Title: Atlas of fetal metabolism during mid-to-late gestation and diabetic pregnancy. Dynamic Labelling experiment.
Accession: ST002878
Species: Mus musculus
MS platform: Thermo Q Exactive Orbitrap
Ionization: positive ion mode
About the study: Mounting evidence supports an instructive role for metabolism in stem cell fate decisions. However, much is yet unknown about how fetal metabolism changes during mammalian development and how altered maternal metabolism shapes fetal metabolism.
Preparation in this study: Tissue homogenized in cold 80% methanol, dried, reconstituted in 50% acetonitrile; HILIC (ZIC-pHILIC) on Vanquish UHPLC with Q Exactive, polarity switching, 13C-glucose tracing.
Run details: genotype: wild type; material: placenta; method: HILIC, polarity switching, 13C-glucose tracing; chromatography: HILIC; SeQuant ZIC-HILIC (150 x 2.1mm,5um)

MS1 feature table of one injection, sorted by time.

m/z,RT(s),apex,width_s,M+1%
649.2166,574,1.5e4,20,-
356.2474,574,1.4e4,20,-
85.0288,574,9.6e3,40,-
226.1069,574,8.7e3,133,-
342.1384,574,8.5e3,16,-
196.0803,574,8.5e3,33,-
210.1127,574,6.6e3,49,-
140.1067,574,6.3e3,20,-
380.1726,574,5.9e3,30,-
121.1013,574,5.7e3,57,-
189.1232,574,4.7e3,17,-
584.0873,577,9.8e4,13,31
589.0428,577,8.3e4,13,24
422.0346,577,8.2e4,13,-
97.0288,577,4.8e4,13,-
551.9656,577,3.4e4,16,-
590.1070,577,3.1e4,13,-
912.0029,577,3.0e4,13,-
649.0201,577,2.6e4,13,-
567.9679,577,2.4e4,16,-
587.0972,577,2.2e4,13,-
595.0625,577,2.1e4,16,-
611.0242,577,2.0e4,13,-
265.0077,577,2.0e4,13,-
589.9497,577,1.8e4,13,-
592.0523,577,1.7e4,13,-
386.2306,577,1.3e4,13,-
545.9568,577,1.3e4,13,-
719.0889,577,1.2e4,13,-
228.1229,577,1.1e4,135,-
671.0013,577,9.0e3,13,-
130.1225,577,7.6e3,30,-
83.0860,577,7.2e3,23,-
234.1331,577,6.8e3,33,-
197.1534,577,6.2e3,50,-
396.1674,577,6.1e3,27,-
559.1559,577,5.8e3,27,-
536.1632,577,5.5e3,30,-
649.9404,577,5.4e3,27,-
137.1323,577,5.0e3,20,-
220.1815,577,4.4e3,20,-
124.0870,577,4.2e3,40,-
126.0219,580,5.6e4,13,-
100.1124,580,4.8e4,26,-
426.9901,580,4.7e4,16,-
617.9471,580,4.7e4,17,-
204.1227,580,4.2e4,13,-
618.0724,580,3.1e4,23,-
158.1173,580,1.9e4,23,-
146.1174,580,1.9e4,16,-
892.2880,580,1.6e4,29,-
870.3047,580,1.2e4,23,-
172.0965,580,1.1e4,276,-
149.0830,580,9.3e3,30,-
157.0857,580,6.4e3,30,-
140.0704,580,5.7e3,53,-
125.0596,580,5.6e3,40,-
263.0820,580,4.8e3,27,-
212.1381,580,4.7e3,20,-
152.0565,584,6.3e4,17,-
366.0955,584,4.4e4,13,-
617.8217,584,3.6e4,16,51
618.1968,584,3.1e4,17,-
134.0447,584,3.0e4,26,-
706.2243,584,2.5e4,17,-
596.0594,584,2.4e4,23,-
706.3671,584,2.2e4,17,-
594.6841,584,1.4e4,10,-
88.0397,584,8.3e3,80,-
242.1575,584,5.6e3,23,-
153.1271,584,4.3e3,27,-
386.0460,587,4.7e4,17,-
248.0759,587,4.3e4,13,-
221.1488,587,3.5e4,13,-
706.0810,587,2.9e4,23,-
705.9375,587,2.3e4,17,-
595.9337,587,2.2e4,23,65
823.4262,587,7.6e3,13,-
420.3179,587,6.3e3,29,-
298.0519,590,4.6e4,13,-
681.0679,590,4.1e4,20,-
681.2103,590,3.7e4,20,-
680.9241,590,3.6e4,20,-
681.3533,590,2.6e4,23,-
794.4110,590,2.1e4,20,-
484.2750,590,1.8e4,17,-
596.1852,590,1.8e4,23,-
638.1812,590,1.7e4,13,-
596.3105,590,1.7e4,20,-
794.7448,590,1.4e4,20,-
794.2436,590,1.2e4,17,104
99.0444,590,7.3e3,20,-
127.0390,594,1.1e5,13,-
98.9845,594,1.0e5,20,-
225.0153,594,9.1e4,13,23
206.1517,594,8.8e4,20,17
664.7836,594,8.0e4,24,62
290.1451,594,7.3e4,17,-
243.0735,594,7.3e4,20,-
262.1388,594,5.0e4,13,-
375.1135,594,4.7e4,13,-
207.0050,594,4.4e4,13,-
289.0382,594,4.1e4,13,-
305.0000,594,3.6e4,13,-
286.0282,594,3.2e4,13,-
133.0590,594,2.9e4,20,-
265.0555,594,2.6e4,27,-
681.4966,594,2.6e4,17,-
128.0423,594,2.4e4,13,-
145.0970,594,2.3e4,27,-
109.0286,594,2.1e4,17,-
494.1053,594,2.1e4,13,-
360.9952,594,2.1e4,13,-
140.0105,594,1.7e4,13,-
298.9922,594,1.7e4,13,-
228.0254,594,1.6e4,13,-
680.7808,594,1.5e4,20,-
219.1337,594,9.8e3,17,-
681.6392,594,7.5e3,17,-
231.1336,594,6.5e3,64,-
110.0967,594,6.2e3,41,-
135.0803,594,5.3e3,43,-
304.1607,597,8.7e4,13,-
126.0219,597,4.8e4,13,-
280.2629,597,2.5e4,13,-
732.2082,597,2.2e4,31,116
204.1471,597,2.0e4,17,-
158.1286,597,1.0e4,13,-
156.9905,597,8.9e3,64,-
148.0602,600,7.7e4,27,-
744.0809,600,6.9e4,14,-
86.0605,600,6.7e4,24,-
732.4587,600,4.4e4,20,-
799.0456,600,3.5e4,24,-
147.1126,600,3.2e4,41,-
799.1369,600,2.7e4,27,-
103.0869,600,2.2e4,17,-
799.2275,600,2.2e4,20,-
878.8485,600,1.8e4,17,-
878.7482,600,1.8e4,17,-
878.6502,600,1.4e4,27,-
829.2801,600,1.4e4,17,-
878.9491,600,1.3e4,24,-
150.0670,600,8.1e3,27,-
124.1121,600,5.9e3,360,-
206.0553,600,5.8e3,47,-
141.0656,600,4.7e3,21,-
187.0000,604,8.0e4,17,-
301.1516,604,6.3e4,17,-
208.9820,604,6.0e4,17,-
327.0789,604,5.1e4,13,-
798.9544,604,4.2e4,24,-
140.9946,604,4.0e4,17,-
798.8633,604,3.7e4,27,-
798.7723,604,3.7e4,24,-
164.9298,604,3.5e4,44,-
732.3762,604,3.2e4,27,67
732.2913,604,3.0e4,24,72
851.2617,604,3.0e4,20,40
230.9637,604,2.5e4,17,-
190.0102,604,2.1e4,17,-
798.6816,604,2.1e4,20,-
846.3064,604,2.1e4,23,40
211.9922,604,1.7e4,14,-
394.0905,604,1.7e4,13,-
976.3878,604,1.5e4,18,-
143.0013,604,1.4e4,18,-
280.9345,604,1.4e4,84,-
878.5488,604,1.1e4,27,-
799.3191,604,1.0e4,34,-
976.1672,604,9.9e3,17,-
976.4990,604,8.2e3,17,-
891.5540,604,7.8e3,24,-
124.0587,604,5.9e3,34,-
276.9201,604,5.8e3,41,-
212.1176,604,4.8e3,34,-
128.9535,607,4.4e4,41,-
263.0870,607,4.2e4,14,-
290.0975,607,3.1e4,18,-
810.5975,607,2.2e4,21,-
404.0244,607,2.0e4,14,-
810.6874,607,1.9e4,31,-
743.1302,607,1.4e4,21,-
732.1233,607,1.1e4,18,-
743.2139,607,1.0e4,18,-
743.0461,607,8.8e3,21,-
242.9069,607,8.0e3,37,-
212.0331,607,7.9e3,44,-
186.9118,607,7.7e3,34,-
810.8693,607,7.3e3,31,-
233.9671,607,6.3e3,24,-
192.0500,610,1.1e5,14,-
309.1648,610,6.9e4,27,16
810.5051,610,2.2e4,24,-
742.9635,610,1.3e4,24,-
810.3219,610,1.2e4,18,-
84.0448,610,1.1e4,34,-
358.9115,610,8.3e3,34,-
710.2194,614,1.1e5,17,-
828.0873,614,7.4e4,17,80
621.4424,614,7.0e4,17,-
621.3174,614,6.4e4,21,-
710.3624,614,6.3e4,17,-
709.6462,614,5.7e4,17,26
313.0633,614,5.6e4,14,-
621.5678,614,4.7e4,17,-
134.0447,614,3.3e4,14,-
993.7046,614,2.9e4,21,-
993.5040,614,2.3e4,17,-
993.3036,614,2.3e4,17,-
827.7528,614,2.2e4,21,82
810.4144,614,1.9e4,14,-
993.9056,614,1.9e4,21,-
621.0670,614,1.7e4,24,-
144.9273,614,1.3e4,37,-
891.6563,614,9.6e3,28,-
391.9598,614,8.6e3,41,-
164.1279,614,8.3e3,14,-
304.8986,614,7.8e3,17,-
209.0684,614,7.5e3,24,-
136.0868,614,7.0e3,120,-
144.9928,614,6.3e3,24,-
161.1283,614,6.3e3,27,-
156.1098,614,4.6e3,17,-
709.7897,618,1.1e5,17,12
827.9205,618,5.5e4,17,140
621.1918,618,5.1e4,17,63
710.5055,618,4.0e4,17,-
220.9247,618,2.9e4,47,-
193.0943,618,2.9e4,38,-
994.1071,618,1.4e4,17,-
621.8187,618,1.4e4,24,-
302.9163,618,1.1e4,51,-
396.9154,618,9.9e3,31,-
354.0349,618,9.8e3,70,-
380.8934,618,8.8e3,24,-
445.1639,618,8.1e3,24,-
318.9381,618,6.5e3,17,-
227.1023,618,6.3e3,57,-
158.9219,618,5.4e3,21,-
402.8754,618,5.2e3,14,-
324.8982,618,4.8e3,21,-
176.0916,621,6.2e3,133,-
444.0305,624,6.5e4,13,-
355.0181,624,5.4e4,13,-
164.9203,624,4.8e4,16,-
590.0882,624,3.2e4,13,-
184.0899,624,3.0e4,20,-
212.0778,624,1.8e4,31,-
188.1754,624,1.1e4,60,-
188.1154,628,9.2e4,13,-
142.9384,628,6.2e4,13,-
109.1014,628,5.9e4,208,-
375.2229,628,4.4e4,13,-
293.0973,628,3.0e4,17,-
192.1226,628,2.2e4,20,-
283.1646,628,1.8e4,245,-
354.0254,628,1.3e4,13,-
333.0855,628,1.3e4,67,-
198.9433,628,1.1e4,44,-
143.0814,628,1.0e4,83,-
401.2465,628,8.5e3,155,-
124.0757,628,8.1e3,103,-
135.1167,628,7.4e3,109,-
214.1794,628,7.3e3,30,-
193.1583,628,7.0e3,110,-
183.1013,628,7.0e3,143,-
150.1123,628,6.7e3,429,-
370.2325,628,6.5e3,179,-
120.0477,628,6.4e3,246,-
140.0704,628,6.3e3,76,-
153.0657,628,5.9e3,26,-
120.0809,628,5.3e3,133,-
199.1437,628,4.8e3,34,-
88.0761,631,1.2e5,64,-
484.1159,631,1.0e5,13,-
130.0498,631,9.6e4,23,-
213.0940,631,7.9e4,20,-
383.2167,631,7.7e4,47,-
279.0926,631,6.8e4,659,20
313.1749,631,4.7e4,171,23
277.1023,631,4.5e4,13,-
755.0890,631,4.0e4,13,-
168.0687,631,3.6e4,36,-
259.0919,631,3.3e4,13,-
190.1072,631,2.9e4,150,-
423.1818,631,2.9e4,20,-
154.0860,631,2.2e4,109,-
112.1083,631,2.0e4,142,-
119.0854,631,1.5e4,47,-
157.0970,631,1.5e4,100,-
153.1021,631,1.2e4,40,-
290.0718,631,1.1e4,17,-
166.0861,631,8.8e3,90,-
117.0699,631,7.8e3,126,-
228.2316,631,7.0e3,169,-
215.1637,631,6.8e3,23,-
94.0655,631,6.7e3,143,-
234.1332,631,6.7e3,24,-
314.1460,631,6.5e3,175,-
157.0858,631,6.4e3,66,-
197.1534,631,6.3e3,37,-
370.1851,631,6.3e3,24,-
242.1577,631,5.8e3,40,-
199.0960,631,5.7e3,30,-
172.1098,631,5.7e3,23,-
182.1174,631,5.6e3,30,-
169.1221,631,5.4e3,80,-
536.1639,631,5.1e3,34,-
89.0713,631,4.6e3,40,-
298.1867,634,1.0e5,20,12
263.0869,634,8.5e4,13,-
669.0777,634,8.1e4,13,52
651.1138,634,6.9e4,16,-
177.1020,634,6.8e4,27,10
824.2450,634,6.2e4,13,-
365.2061,634,5.8e4,489,27
194.1173,634,4.5e4,153,-
205.1296,634,4.0e4,13,-
338.3408,634,3.8e4,331,-
175.1440,634,3.5e4,16,-
228.1953,634,3.3e4,377,-
142.0861,634,3.0e4,146,-
218.1496,634,2.7e4,13,-
257.1488,634,2.6e4,212,-
234.1845,634,2.2e4,370,-
691.1348,634,1.9e4,13,-
637.1144,634,1.8e4,16,-
212.0746,634,1.7e4,34,-
84.0449,634,1.2e4,85,-
144.1382,634,1.2e4,26,-
147.0802,634,1.2e4,162,-
139.1116,634,1.1e4,143,-
156.1017,634,1.1e4,164,-
239.1480,634,9.1e3,142,-
190.0498,634,8.6e3,136,-
131.1623,634,8.6e3,103,-
329.0041,634,8.3e3,132,-
140.1068,634,8.1e3,66,-
203.1066,634,7.3e3,125,-
180.1016,634,7.3e3,172,-
382.1997,634,7.3e3,23,-
173.0919,634,7.0e3,236,-
240.1224,634,6.1e3,30,-
152.0704,634,5.7e3,30,-
153.1272,634,5.5e3,100,-
277.1792,634,5.4e3,36,-
197.1279,634,4.7e3,56,-
484.9747,638,1.1e5,13,-
130.0862,638,1.1e5,19,6
556.1368,638,8.4e4,13,-
245.0764,638,6.2e4,16,-
657.1218,638,4.9e4,16,27
204.1227,638,3.6e4,26,-
249.0710,638,3.4e4,13,-
388.1884,638,3.2e4,20,-
113.9638,638,2.9e4,20,-
278.5719,638,2.7e4,13,-
502.0014,638,2.1e4,16,-
190.1567,638,1.9e4,16,-
122.0812,638,1.6e4,437,-
121.9662,638,1.2e4,258,-
256.2628,638,1.1e4,100,-
118.0900,638,9.9e3,33,-
133.0606,638,7.4e3,27,-
135.0763,638,7.1e3,143,-
149.0595,638,6.9e3,103,-
288.1437,638,6.1e3,46,-
177.1273,638,6.0e3,93,-
506.9569,641,3.6e4,13,-
214.6465,644,4.2e4,23,23
338.0296,644,3.3e4,13,-
112.1163,644,1.7e4,95,-
112.1176,644,6.4e3,66,-
529.9832,644,4.8e3,26,-
236.9976,647,7.6e4,16,28
218.0259,647,5.1e4,16,-
230.9899,647,2.7e4,16,-
219.0294,647,1.8e4,16,-
185.1283,647,1.7e4,23,-
151.6253,647,1.7e4,13,-
289.9795,647,9.4e3,13,-
402.2257,647,8.8e3,16,-
132.0565,647,7.3e3,33,-
400.1440,651,2.5e4,13,-
369.2486,651,2.2e4,20,-
258.9796,651,1.2e4,13,-
70.0658,654,2.3e4,20,-
344.1841,654,2.0e4,16,-
155.0788,654,1.0e4,16,-
177.0607,654,6.6e3,16,-
119.0808,654,6.6e3,16,-
194.0776,654,5.7e3,16,-
358.9110,654,5.3e3,53,-
263.0818,654,5.2e3,20,-
628.0649,657,7.3e4,13,31
357.2486,657,6.7e4,19,19
128.9534,657,6.6e4,26,-
179.1282,657,5.1e4,19,16
612.1028,657,3.6e4,13,-
